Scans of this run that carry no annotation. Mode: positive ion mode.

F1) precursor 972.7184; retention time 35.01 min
{"ms2": {"227.1383": 999, "228.1198": 55, "255.2154": 41, "271.2286": 46, "359.3120": 85, "954.6737": 33, "955.7372": 107}}

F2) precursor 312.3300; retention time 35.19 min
{"ms2": {"311.3151": 157, "312.1882": 5, "312.2071": 6, "312.2197": 8, "312.2538": 16, "312.3253": 999, "312.3613": 573}}

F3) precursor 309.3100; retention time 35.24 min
{"ms2": {"95.0820": 125, "97.1214": 137, "109.1254": 239, "123.1450": 126, "137.1336": 105, "151.1451": 217, "165.1642": 118, "207.2281": 60, "235.2640": 103, "239.2195": 61, "249.2470": 75, "253.2831": 201, "263.2742": 139, "273.2591": 157, "280.3007": 72, "281.1745": 76, "291.2946": 999, "292.2509": 74}}

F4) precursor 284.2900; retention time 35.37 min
{"ms2": {"134.1636": 65, "177.1002": 64, "196.1587": 54, "225.0944": 67, "228.2407": 93, "229.1958": 61, "236.2351": 45, "240.2698": 91, "248.2522": 236, "249.2520": 50, "252.3018": 158, "254.8795": 65, "266.3024": 999, "267.2043": 562, "268.2036": 99}}

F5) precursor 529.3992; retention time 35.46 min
{"ms2": {"292.2140": 284, "293.2927": 52, "409.4450": 66, "443.7970": 53, "445.0470": 52, "447.4293": 169, "455.3669": 91, "467.4429": 39, "469.4319": 111, "471.3842": 64, "473.4252": 463, "483.4453": 54, "487.3240": 104, "488.2959": 52, "497.5297": 46, "511.4195": 424, "512.5554": 999, "521.6736": 52}}

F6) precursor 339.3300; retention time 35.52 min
{"ms2": {"171.1615": 55, "177.2289": 41, "185.1281": 54, "199.1830": 53, "213.1876": 96, "227.1707": 108, "241.1519": 96, "251.2043": 54, "255.2027": 121, "269.2604": 78, "279.2383": 75, "281.1938": 47, "283.2167": 154, "293.1703": 58, "303.2670": 247, "304.3796": 41, "307.3178": 196, "321.2888": 999}}

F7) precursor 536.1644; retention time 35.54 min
{"ms2": {"149.0443": 493, "167.0547": 153, "221.0833": 106, "223.0626": 103, "225.0420": 38, "239.0938": 65, "281.0501": 580, "299.0607": 999, "326.9643": 47, "341.0167": 85, "344.9749": 203, "359.0272": 161, "415.0349": 439, "503.1052": 31}}

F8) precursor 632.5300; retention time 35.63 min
{"ms2": {"140.1063": 8, "156.1375": 6, "363.2728": 13, "364.2772": 30, "365.2815": 25, "366.2847": 7, "390.2927": 8, "476.4022": 38, "477.4067": 107, "478.4114": 89, "502.4165": 11, "503.4203": 17, "518.3991": 11, "519.4059": 97, "520.4090": 195, "560.4893": 14, "617.5090": 12, "632.5343": 999}}

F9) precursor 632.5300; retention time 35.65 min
{"ms2": {"476.5320": 57, "477.5290": 129, "478.5557": 75, "518.4877": 63, "519.4642": 419, "520.4950": 999, "614.6191": 39}}

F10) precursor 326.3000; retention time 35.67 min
{"ms2": {"111.1467": 30, "228.2111": 42, "249.2136": 78, "266.0815": 34, "267.2647": 999, "268.2469": 315, "284.3338": 115, "294.2809": 172, "298.3302": 57, "308.2564": 137}}

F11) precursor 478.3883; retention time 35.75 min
{"ms2": {"322.2878": 75, "365.3422": 100, "366.3557": 96, "377.4612": 73, "391.3194": 71, "393.3047": 53, "394.0871": 52, "405.3651": 61, "418.5153": 186, "419.3237": 195, "421.5125": 59, "432.5126": 74, "442.5385": 175, "443.4278": 179, "449.3449": 115, "459.4500": 179, "460.4638": 999, "461.4342": 849}}

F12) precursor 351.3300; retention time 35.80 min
{"ms2": {"123.0641": 46, "165.1513": 47, "179.1320": 45, "183.0919": 66, "193.1319": 47, "197.1323": 54, "207.1413": 123, "221.1782": 75, "225.1411": 58, "239.1791": 74, "249.2242": 79, "253.2464": 77, "267.1916": 129, "281.2428": 87, "295.2385": 56, "305.3072": 128, "315.2927": 74, "333.3090": 999}}

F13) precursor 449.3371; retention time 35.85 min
{"ms2": {"109.1305": 47, "229.2211": 38, "291.2775": 30, "361.3093": 44, "376.4538": 40, "377.4420": 31, "387.4133": 42, "391.4537": 125, "393.3546": 81, "403.4689": 56, "417.5099": 142, "431.4204": 999, "432.1837": 103, "433.1969": 67}}

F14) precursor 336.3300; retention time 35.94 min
{"ms2": {"198.1580": 31, "212.1508": 44, "221.2076": 33, "226.2027": 39, "235.2725": 32, "240.2002": 45, "252.2015": 32, "254.2992": 41, "266.2467": 33, "280.2375": 35, "301.3168": 369, "318.3562": 77, "319.3431": 999}}

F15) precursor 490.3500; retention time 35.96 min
{"ms2": {"273.0834": 130, "329.2749": 109, "378.3157": 40, "432.4845": 56, "434.3687": 57, "454.7563": 45, "455.3735": 170, "473.3859": 999}}

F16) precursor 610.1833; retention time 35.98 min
{"ms2": {"149.0444": 160, "167.0550": 53, "221.0835": 244, "239.0940": 159, "266.9980": 32, "281.0504": 124, "285.0089": 253, "299.0609": 205, "344.9755": 45, "355.0688": 999, "400.9835": 99, "415.0354": 96, "418.9940": 65}}

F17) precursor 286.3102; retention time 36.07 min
{"ms2": {"153.0814": 43, "154.0572": 53, "171.0502": 52, "177.0450": 617, "191.0146": 52, "198.1341": 57, "199.2186": 48, "204.1120": 86, "223.1561": 138, "226.1222": 211, "226.9148": 64, "230.2499": 48, "243.0136": 63, "250.1955": 50, "258.2777": 61, "268.2614": 999, "269.1752": 771}}

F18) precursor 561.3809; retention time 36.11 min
{"ms2": {"250.1072": 106, "251.2468": 90, "255.1401": 52, "477.1927": 60, "485.4241": 68, "501.3759": 343, "503.5744": 250, "504.4033": 55, "505.3946": 134, "515.6967": 58, "516.9866": 89, "525.6725": 166, "526.5474": 70, "529.5651": 143, "542.6255": 153, "543.6331": 999, "544.4704": 209, "545.3809": 65}}

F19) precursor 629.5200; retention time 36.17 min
{"ms2": {"364.3987": 30, "431.4077": 192, "461.5236": 45, "475.4904": 49, "476.5034": 32, "487.4599": 69, "517.4944": 999, "518.5004": 121, "543.5883": 177, "611.7296": 38}}

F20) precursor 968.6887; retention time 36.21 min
{"ms2": {"171.1373": 218, "199.1684": 49, "227.1996": 999, "255.2308": 68, "283.2624": 261}}

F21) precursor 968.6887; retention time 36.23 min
{"ms2": {"227.1944": 999, "228.1915": 40, "255.3210": 91, "283.3196": 531, "359.3036": 45, "415.1477": 33, "722.5208": 31, "894.7385": 36, "908.6707": 36, "924.8293": 45, "925.6189": 54, "926.5082": 40, "933.8196": 31, "936.6025": 33, "951.0532": 42, "951.7466": 280}}

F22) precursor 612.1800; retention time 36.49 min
{"ms2": {"149.0443": 575, "167.0544": 208, "221.0832": 563, "223.0797": 252, "239.0935": 408, "281.0503": 241, "283.0472": 171, "285.0086": 897, "286.0085": 337, "287.0055": 721, "299.0606": 446, "300.0608": 216, "301.0582": 387, "355.0684": 590, "356.0690": 366, "357.0663": 999, "402.9811": 326, "420.9909": 238}}

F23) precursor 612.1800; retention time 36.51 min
{"ms2": {"221.0490": 43, "281.0848": 36, "283.0843": 38, "355.0134": 498, "356.0627": 388, "357.0634": 999, "373.1253": 64, "527.1974": 33, "579.2718": 101, "593.6054": 51, "594.5762": 132, "595.5738": 132}}

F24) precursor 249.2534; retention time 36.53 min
{"ms2": {"118.0984": 291, "132.1020": 999, "203.1932": 31, "231.1719": 108}}

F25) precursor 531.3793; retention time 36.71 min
{"ms2": {"341.2784": 40, "389.3291": 34, "419.3989": 59, "443.4090": 34, "457.4424": 36, "471.4881": 78, "473.4031": 42, "474.7082": 42, "475.3338": 999, "485.5007": 39, "487.4710": 38, "489.3516": 34, "495.4302": 52, "496.3584": 77, "499.4529": 56, "513.4807": 579, "514.4288": 134}}

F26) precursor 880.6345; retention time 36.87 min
{"ms2": {"227.1444": 999, "487.3816": 60, "531.3732": 32, "862.8217": 53, "863.6985": 224}}

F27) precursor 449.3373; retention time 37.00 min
{"ms2": {"123.1344": 36, "151.1388": 40, "193.2494": 34, "349.3968": 57, "361.3973": 40, "373.3550": 56, "389.4016": 143, "391.3638": 108, "392.3345": 60, "393.3125": 83, "403.4792": 42, "413.4476": 123, "417.4803": 192, "419.4668": 53, "431.3823": 999, "432.4491": 93, "433.1860": 73, "440.6828": 32}}

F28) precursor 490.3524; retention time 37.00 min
{"ms2": {"105.9661": 435, "106.8928": 463, "109.1012": 999, "120.9437": 354, "128.8435": 487, "146.9876": 471, "147.1404": 458, "154.0993": 404, "165.1373": 658, "219.9205": 373, "277.7981": 357, "371.1626": 450, "372.2887": 342, "378.2917": 827, "382.0652": 368, "466.1005": 440, "472.4612": 529}}

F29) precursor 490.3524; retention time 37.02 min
{"ms2": {"151.1229": 64, "329.1833": 131, "433.7747": 32, "454.5100": 31, "455.3447": 153, "472.4052": 202, "473.3406": 999}}

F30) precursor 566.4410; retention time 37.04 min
{"ms2": {"311.3765": 102, "338.2968": 81, "366.3765": 66, "369.4263": 391, "463.3987": 72, "481.2461": 82, "491.5794": 86, "493.3640": 67, "503.4413": 64, "506.3369": 332, "507.6134": 175, "508.5314": 149, "511.4780": 175, "523.2523": 74, "530.5208": 229, "531.6033": 172, "548.5348": 992, "549.5005": 999}}

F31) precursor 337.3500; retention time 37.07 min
{"ms2": {"95.1230": 46, "109.0897": 99, "123.1060": 115, "165.2074": 56, "179.2237": 74, "193.2069": 109, "211.2575": 46, "225.2667": 54, "263.2249": 51, "267.3370": 58, "275.1724": 58, "277.2271": 93, "281.3011": 98, "291.2500": 90, "295.3236": 59, "301.3526": 136, "319.3342": 999, "320.2776": 233}}

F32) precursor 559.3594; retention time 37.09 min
{"ms2": {"369.3898": 103, "447.3226": 131, "475.3963": 127, "485.4126": 117, "499.4359": 244, "500.3810": 96, "501.5144": 295, "502.4460": 195, "503.4737": 962, "504.4857": 113, "515.4215": 116, "523.5566": 148, "524.2758": 95, "527.5941": 310, "540.7604": 205, "541.5827": 999, "542.4688": 442, "550.8538": 112}}

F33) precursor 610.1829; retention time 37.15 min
{"ms2": {"149.0443": 158, "167.0548": 45, "221.0834": 250, "239.0940": 153, "281.0503": 123, "285.0088": 265, "299.0609": 206, "344.9753": 43, "355.0686": 999, "400.9835": 109, "415.0352": 95, "418.9940": 63}}

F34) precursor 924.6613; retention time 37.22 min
{"ms2": {"171.1372": 148, "199.1682": 37, "227.1995": 999, "255.2308": 39, "283.2622": 166}}

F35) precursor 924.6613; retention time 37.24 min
{"ms2": {"227.1401": 999, "255.2473": 58, "283.2237": 256, "839.5564": 47, "906.3627": 53, "907.7008": 199}}

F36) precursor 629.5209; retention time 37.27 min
{"ms2": {"363.2731": 16, "431.3351": 185, "461.3332": 26, "475.3976": 79, "487.3977": 25, "517.3956": 362, "543.4597": 75, "614.4970": 16, "629.5197": 999}}

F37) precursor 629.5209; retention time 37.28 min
{"ms2": {"364.3165": 33, "431.4046": 211, "461.3843": 53, "475.4815": 54, "487.4754": 77, "517.4337": 999, "518.1962": 39, "543.5297": 144}}

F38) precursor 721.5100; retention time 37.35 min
{"ms2": {"106.8922": 56, "109.1005": 51, "137.0930": 43, "150.0771": 46, "161.9699": 45, "171.8902": 48, "176.9187": 50, "184.0726": 999, "185.0763": 126, "261.1514": 42, "413.2645": 45, "433.2174": 53, "437.2006": 136, "458.0277": 50, "495.2628": 54, "539.9523": 47, "570.7605": 49, "669.6235": 46}}

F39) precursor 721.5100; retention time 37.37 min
{"ms2": {"498.8423": 92, "571.5364": 463, "606.7405": 183, "620.6770": 91, "623.5946": 252, "636.4822": 111, "637.2837": 117, "661.5350": 392, "662.8746": 244, "663.7076": 280, "677.5520": 110, "685.6694": 121, "686.6038": 144, "687.5511": 111, "689.6440": 163, "703.4739": 999, "704.5255": 569, "712.6969": 131}}

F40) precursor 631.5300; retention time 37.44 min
{"ms2": {"431.4129": 49, "432.3983": 156, "433.4106": 154, "462.4101": 31, "463.3882": 41, "476.4676": 61, "477.4642": 51, "488.4842": 46, "489.4806": 69, "517.5215": 84, "518.5179": 642, "519.4656": 999, "520.1500": 36, "544.5453": 67, "545.5501": 170}}

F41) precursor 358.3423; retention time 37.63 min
{"ms2": {"296.3302": 999, "340.3559": 79}}

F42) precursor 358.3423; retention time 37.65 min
{"ms2": {"296.3452": 484, "298.3152": 999, "340.3572": 953, "341.3109": 127}}

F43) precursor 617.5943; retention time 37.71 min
{"ms2": {"227.1196": 999, "228.2461": 135, "255.2773": 954, "256.2665": 184, "320.1497": 337, "447.6656": 82, "485.3709": 86, "489.9043": 102, "505.4672": 94, "557.5813": 75, "559.4380": 181, "561.3312": 100, "573.5271": 93, "581.5858": 115, "585.4990": 122, "599.5463": 686, "600.6826": 186, "609.2119": 262}}

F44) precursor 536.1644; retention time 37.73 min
{"ms2": {"149.0443": 504, "167.0549": 152, "221.0835": 102, "223.0627": 100, "225.0418": 31, "239.0940": 62, "281.0503": 601, "299.0608": 999, "326.9643": 51, "341.0164": 83, "344.9752": 213, "359.0273": 164, "415.0352": 455, "503.1060": 31}}

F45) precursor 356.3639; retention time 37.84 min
{"ms2": {"225.2059": 44, "227.2099": 39, "267.0062": 129, "268.1183": 153, "269.0342": 39, "282.2985": 40, "283.2675": 41, "296.2841": 159, "297.2818": 88, "298.2651": 47, "300.2726": 194, "310.3441": 100, "321.3565": 74, "338.3155": 999, "339.2992": 466}}

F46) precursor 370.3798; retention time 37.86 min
{"ms2": {"111.0067": 32, "129.0519": 109, "147.0793": 78, "203.2299": 36, "231.2289": 43, "241.2020": 98, "259.1773": 571, "282.9231": 44, "287.2774": 45, "297.3323": 65, "311.3018": 45, "315.3148": 42, "336.3952": 60, "339.3240": 83, "353.3457": 725, "355.0579": 999}}

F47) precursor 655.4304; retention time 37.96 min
{"ms2": {"393.0750": 124, "485.5366": 175, "524.7633": 161, "527.5853": 133, "535.6376": 108, "543.4734": 120, "553.5336": 133, "567.8888": 110, "570.0180": 141, "579.4640": 152, "581.5272": 240, "582.6292": 125, "595.5786": 225, "597.6155": 640, "599.4755": 527, "619.9385": 115, "637.4301": 999, "638.5667": 500}}

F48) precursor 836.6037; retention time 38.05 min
{"ms2": {"227.1936": 999, "487.4319": 44, "651.6350": 161, "749.6902": 67, "777.6329": 48, "818.7712": 69, "819.6797": 225}}

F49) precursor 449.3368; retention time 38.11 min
{"ms2": {"123.1229": 71, "151.1304": 45, "211.2250": 32, "349.4309": 62, "365.4141": 38, "375.3515": 33, "376.4001": 33, "389.2995": 139, "391.3834": 130, "392.3959": 36, "393.4240": 34, "403.4744": 54, "417.5060": 131, "419.4966": 172, "431.4285": 999, "432.3152": 123, "433.2592": 95}}

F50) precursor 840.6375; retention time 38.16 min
{"ms2": {"227.1777": 999, "228.0623": 50, "271.2644": 42, "359.3219": 56, "655.7426": 107, "822.7197": 32, "823.7791": 73}}

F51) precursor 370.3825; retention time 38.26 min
{"ms2": {"323.3988": 93, "324.3814": 42, "334.3721": 191, "335.3661": 54, "352.4110": 999, "353.3355": 108}}

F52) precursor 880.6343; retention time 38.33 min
{"ms2": {"171.1373": 112, "227.1996": 999, "283.2622": 128}}

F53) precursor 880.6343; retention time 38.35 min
{"ms2": {"227.1380": 999, "255.2420": 34, "283.2456": 208, "793.6923": 107, "795.5873": 46, "862.6604": 76, "863.6509": 164}}

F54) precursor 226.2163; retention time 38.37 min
{"ms2": {"136.1316": 48, "138.1695": 49, "141.1808": 122, "150.1794": 251, "166.0644": 363, "167.1886": 999, "168.1682": 60, "184.1232": 65, "184.9192": 34, "198.2263": 48, "208.1854": 599, "209.2108": 156}}

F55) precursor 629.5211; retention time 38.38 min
{"ms2": {"363.2735": 17, "431.3349": 179, "461.3332": 26, "475.3973": 72, "487.3967": 25, "517.3955": 346, "543.4592": 72, "614.4949": 18, "629.5192": 999}}

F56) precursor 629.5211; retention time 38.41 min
{"ms2": {"431.3971": 192, "461.3723": 45, "475.4547": 60, "487.4679": 58, "517.4564": 999, "543.5103": 158, "611.6110": 32}}

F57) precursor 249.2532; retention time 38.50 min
{"ms2": {"118.1315": 317, "132.1065": 999, "132.8803": 33, "231.1759": 101}}

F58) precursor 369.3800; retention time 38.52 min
{"ms2": {"243.2291": 61, "267.3091": 63, "309.2871": 52, "310.3125": 44, "311.2772": 47, "324.3504": 999, "325.3090": 53, "327.1642": 110, "337.3658": 88, "351.3992": 818, "352.3377": 113}}

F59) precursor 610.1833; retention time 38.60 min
{"ms2": {"149.0443": 469, "167.0549": 147, "221.0835": 531, "225.0420": 84, "239.0940": 322, "266.9982": 130, "268.9777": 36, "281.0504": 279, "285.0088": 999, "299.0609": 492, "326.9651": 38, "344.9753": 165, "355.0686": 811, "400.9836": 249, "415.0351": 75, "418.9941": 173}}

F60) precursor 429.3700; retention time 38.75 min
{"ms2": {"208.9171": 63, "215.1554": 45, "253.3111": 54, "271.3232": 46, "295.2094": 49, "299.2729": 48, "303.2253": 56, "313.3360": 58, "318.9837": 658, "331.3509": 45, "341.0262": 814, "342.0360": 164, "369.3360": 67, "371.2311": 51, "373.3033": 73, "393.3852": 472, "411.3871": 999, "412.3462": 73}}

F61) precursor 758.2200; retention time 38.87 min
{"ms2": {"149.0442": 174, "167.0548": 58, "184.0727": 999, "221.0835": 108, "225.0421": 85, "239.0938": 76, "281.0502": 204, "299.0609": 374, "341.0168": 111, "355.0685": 193, "359.0273": 250, "415.0351": 196, "429.0876": 116, "503.1049": 46}}

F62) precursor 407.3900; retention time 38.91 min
{"ms2": {"109.0689": 32, "113.1099": 50, "137.1688": 35, "151.1764": 47, "191.2181": 35, "249.1966": 52, "277.1829": 43, "295.1557": 122, "323.3597": 31, "348.4062": 33, "349.3690": 191, "361.4375": 33, "365.4019": 62, "371.4460": 93, "375.4256": 77, "389.4201": 999, "390.3842": 140, "407.3954": 544}}

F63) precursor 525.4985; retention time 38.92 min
{"ms2": {"95.0843": 207, "106.8903": 254, "131.0826": 217, "139.0718": 351, "178.8207": 271, "184.0724": 711, "216.1178": 255, "218.2651": 192, "223.2042": 212, "255.1198": 999, "267.7006": 223, "268.3009": 485, "296.3309": 602, "297.3344": 271, "302.7507": 187, "364.0276": 205, "377.3435": 219, "455.5507": 207}}

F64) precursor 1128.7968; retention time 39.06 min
{"ms2": {"227.0802": 178, "255.1650": 999, "255.8897": 31, "271.2909": 39, "299.3073": 32, "487.4239": 36, "515.4458": 31, "857.6754": 36, "929.5891": 38, "1111.2498": 30, "1111.9055": 328}}

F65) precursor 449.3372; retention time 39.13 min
{"ms2": {"109.1443": 42, "123.1300": 47, "291.2735": 40, "307.2303": 37, "309.3865": 33, "323.3482": 59, "337.3148": 35, "349.3481": 38, "365.2722": 52, "371.2698": 89, "389.3643": 123, "391.2086": 93, "393.4221": 45, "413.4957": 122, "419.4939": 442, "420.4571": 35, "431.4622": 999, "432.7979": 202}}

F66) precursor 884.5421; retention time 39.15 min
{"ms2": {"227.2042": 202, "341.3019": 90, "517.5165": 83, "525.3861": 100, "534.4211": 80, "624.6564": 260, "782.6732": 78, "786.5751": 89, "787.8553": 105, "797.6493": 999, "798.4766": 145, "799.3281": 127, "824.6677": 90, "825.6278": 217, "826.6913": 91, "852.9171": 181, "866.6248": 548, "867.6879": 253}}

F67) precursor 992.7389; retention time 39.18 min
{"ms2": {"277.2223": 400, "295.2604": 354, "333.3626": 125, "351.3942": 284, "489.5091": 218, "515.5191": 384, "517.5165": 131, "533.5980": 258, "535.4814": 513, "543.4984": 137, "627.5442": 894, "645.6313": 999, "663.5856": 276, "811.8951": 177, "921.8455": 200, "939.8885": 209, "975.2056": 286, "976.0170": 251}}

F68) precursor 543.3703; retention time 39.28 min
{"ms2": {"393.4157": 98, "426.3752": 87, "429.4736": 66, "457.5268": 68, "458.3056": 110, "467.4257": 112, "475.4148": 72, "483.4647": 121, "485.4548": 182, "487.4292": 249, "496.5953": 72, "499.4361": 81, "508.4713": 272, "510.4667": 66, "511.5007": 142, "524.5241": 93, "525.4517": 999, "526.4215": 593}}

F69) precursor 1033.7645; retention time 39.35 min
{"ms2": {"621.6212": 440, "693.4955": 272, "707.3652": 305, "818.8370": 376, "828.3075": 326, "883.5900": 293, "911.6428": 405, "912.7023": 777, "913.5773": 840, "914.7686": 499, "932.7072": 266, "948.8633": 325, "949.6676": 706, "974.8943": 289, "975.8663": 321, "990.9296": 458, "1015.7888": 999, "1016.8385": 667}}

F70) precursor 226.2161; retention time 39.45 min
{"ms2": {"86.0932": 123, "122.1041": 79, "136.1037": 31, "141.0748": 129, "150.1968": 295, "153.0541": 35, "154.1055": 45, "166.1869": 495, "167.1445": 999, "168.1612": 32, "184.1603": 75, "198.1917": 75, "208.1952": 559, "209.1977": 192, "226.2148": 215}}

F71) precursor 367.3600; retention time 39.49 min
{"ms2": {"109.1015": 50, "125.1050": 58, "139.1340": 41, "149.1034": 65, "151.1677": 45, "163.1129": 52, "177.1869": 41, "191.2005": 93, "255.2996": 44, "283.3474": 63, "293.2344": 52, "309.2627": 100, "311.3648": 111, "325.3822": 49, "331.3770": 341, "349.3734": 999, "350.3539": 85, "367.3602": 697}}

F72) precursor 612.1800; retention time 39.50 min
{"ms2": {"149.0443": 245, "221.0833": 253, "222.0840": 78, "223.0799": 119, "239.0938": 191, "281.0504": 99, "283.0478": 99, "285.0087": 253, "286.0091": 89, "287.0055": 182, "299.0612": 166, "301.0582": 161, "355.0685": 615, "356.0692": 348, "357.0663": 999, "402.9807": 97, "417.0333": 122, "420.9914": 91}}

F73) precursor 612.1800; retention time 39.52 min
{"ms2": {"221.1385": 31, "281.1263": 39, "283.1053": 58, "355.1059": 627, "356.1007": 383, "357.1017": 999, "373.1924": 56, "554.5838": 32, "579.2285": 104, "594.5604": 90, "595.5015": 88}}

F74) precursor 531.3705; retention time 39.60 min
{"ms2": {"221.1014": 124, "361.3612": 92, "369.2028": 82, "419.3108": 162, "431.3003": 84, "457.3383": 359, "471.3763": 232, "473.4215": 278, "475.3893": 656, "485.4946": 160, "486.4585": 117, "489.3986": 134, "495.4459": 226, "496.3564": 109, "499.4697": 196, "512.6979": 132, "513.4725": 999, "514.3847": 331}}

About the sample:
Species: Homo sapiens
Instrument: LTQ Orbitrap Velos
Preparation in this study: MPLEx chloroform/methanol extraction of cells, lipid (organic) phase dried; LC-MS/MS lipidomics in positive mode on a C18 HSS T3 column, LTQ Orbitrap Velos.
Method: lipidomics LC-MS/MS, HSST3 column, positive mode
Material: primary lung fibroblasts
Time: 0 h
Treatment: icMERS-CoV infection
Data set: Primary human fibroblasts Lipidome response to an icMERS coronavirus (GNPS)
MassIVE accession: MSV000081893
